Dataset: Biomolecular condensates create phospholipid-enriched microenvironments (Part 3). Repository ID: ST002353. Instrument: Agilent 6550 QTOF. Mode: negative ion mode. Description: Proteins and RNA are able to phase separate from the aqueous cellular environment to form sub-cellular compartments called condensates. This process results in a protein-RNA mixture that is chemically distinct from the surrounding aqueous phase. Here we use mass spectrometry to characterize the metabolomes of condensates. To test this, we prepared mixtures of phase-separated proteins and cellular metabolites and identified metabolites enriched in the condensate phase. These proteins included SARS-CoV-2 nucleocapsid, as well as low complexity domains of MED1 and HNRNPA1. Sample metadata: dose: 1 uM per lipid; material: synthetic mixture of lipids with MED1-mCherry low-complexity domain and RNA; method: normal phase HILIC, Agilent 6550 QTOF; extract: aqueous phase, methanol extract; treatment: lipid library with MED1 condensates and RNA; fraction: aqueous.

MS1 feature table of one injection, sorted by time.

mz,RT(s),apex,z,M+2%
611.205,1274,2.7e4,-,-
123.013,1294,2.1e4,-,-
289.266,1303,2.9e4,-,-
307.191,1304,2.2e4,-,-
327.081,1308,2.1e4,-,-
288.950,1349,1.5e4,-,-
366.928,1359,1.9e4,-,-
294.890,1361,2.1e4,-,-
274.076,1364,1.6e4,-,-
770.806,1364,1.4e4,-,-
253.144,1364,1.4e4,-,-
273.937,1365,3.7e4,-,-
648.822,1365,2.4e4,-,-
609.034,1365,1.4e4,-,-
304.927,1365,1.4e4,-,-
647.825,1367,2.1e4,-,-
563.857,1367,2.0e4,-,-
383.904,1367,1.7e4,-,-
604.860,1367,1.4e4,-,-
769.808,1367,1.3e4,-,-
576.872,1368,1.4e4,-,-
275.935,1369,2.0e4,-,-
427.383,1370,1.6e4,-,-
285.960,1370,1.5e4,-,-
561.860,1371,3.3e4,-,-
247.940,1371,2.3e4,-,-
456.887,1371,1.3e4,-,-
487.877,1372,1.9e4,-,-
362.895,1374,4.0e4,-,-
691.830,1374,4.0e4,-,-
234.923,1374,3.8e4,-,-
543.850,1374,3.8e4,-,-
361.898,1374,2.1e4,-,-
665.834,1374,2.7e4,-,-
293.891,1374,2.5e4,-,-
274.934,1376,3.1e4,-,-
187.974,1376,1.8e4,-,-
311.902,1376,2.1e4,-,-
378.943,1376,1.8e4,-,-
324.190,1376,1.4e4,-,-
586.859,1377,3.1e4,-,-
303.929,1377,2.2e4,-,-
248.939,1377,1.9e4,-,-
427.882,1377,1.8e4,-,-
301.932,1378,3.8e4,-,-
590.852,1378,3.1e4,-,-
795.804,1378,2.1e4,-,-
381.977,1378,2.0e4,-,-
303.186,1378,1.9e4,-,-
690.833,1378,1.9e4,-,-
188.972,1378,1.5e4,-,-
442.871,1379,3.2e4,-,-
320.118,1379,2.9e4,-,-
666.831,1379,2.9e4,-,-
693.828,1379,2.4e4,-,-
198.955,1380,3.8e4,-,-
285.988,1380,3.0e4,-,-
260.956,1380,2.9e4,-,-
545.848,1380,2.3e4,-,-
406.902,1380,2.1e4,-,-
312.902,1380,1.7e4,-,-
438.928,1380,1.7e4,-,-
396.919,1381,3.6e4,-,-
453.998,1381,3.3e4,-,-
363.933,1381,2.6e4,-,-
453.892,1381,2.3e4,-,-
796.802,1381,2.0e4,-,-
290.948,1383,3.9e4,-,-
602.868,1383,2.7e4,-,-
330.959,1383,1.8e4,-,-
396.866,1384,3.5e4,-,-
168.965,1384,1.9e4,-,-
121.031,1384,1.8e4,-,-
376.909,1385,1.7e4,-,-
378.913,1386,3.0e4,-,-
424.912,1386,2.7e4,-,-
341.002,1386,1.8e4,-,-
605.860,1386,1.7e4,-,-
405.158,1387,3.7e4,-,-
601.871,1387,2.1e4,-,-
315.948,1388,2.8e4,-,-
346.935,1388,1.8e4,-,-
407.940,1389,2.1e4,-,-
212.971,1395,4.1e4,-,-
330.919,1395,2.4e4,-,-
330.959,1397,1.7e4,-,-
488.052,1399,2.2e4,-,-
313.055,1401,2.3e4,-,-
486.053,1406,2.1e4,-,-
121.031,1410,2.1e4,-,-
308.107,1413,4.2e4,-,-
261.109,1420,3.0e4,-,-
233.080,1433,3.4e4,-,-
612.208,1438,2.3e4,-,-
303.188,1442,2.3e4,-,-
303.182,1444,2.1e4,-,-
76.970,1446,1.7e4,-,-
123.012,1450,1.6e4,-,-
145.039,1451,2.5e4,-,-
226.988,1453,1.7e4,-,-
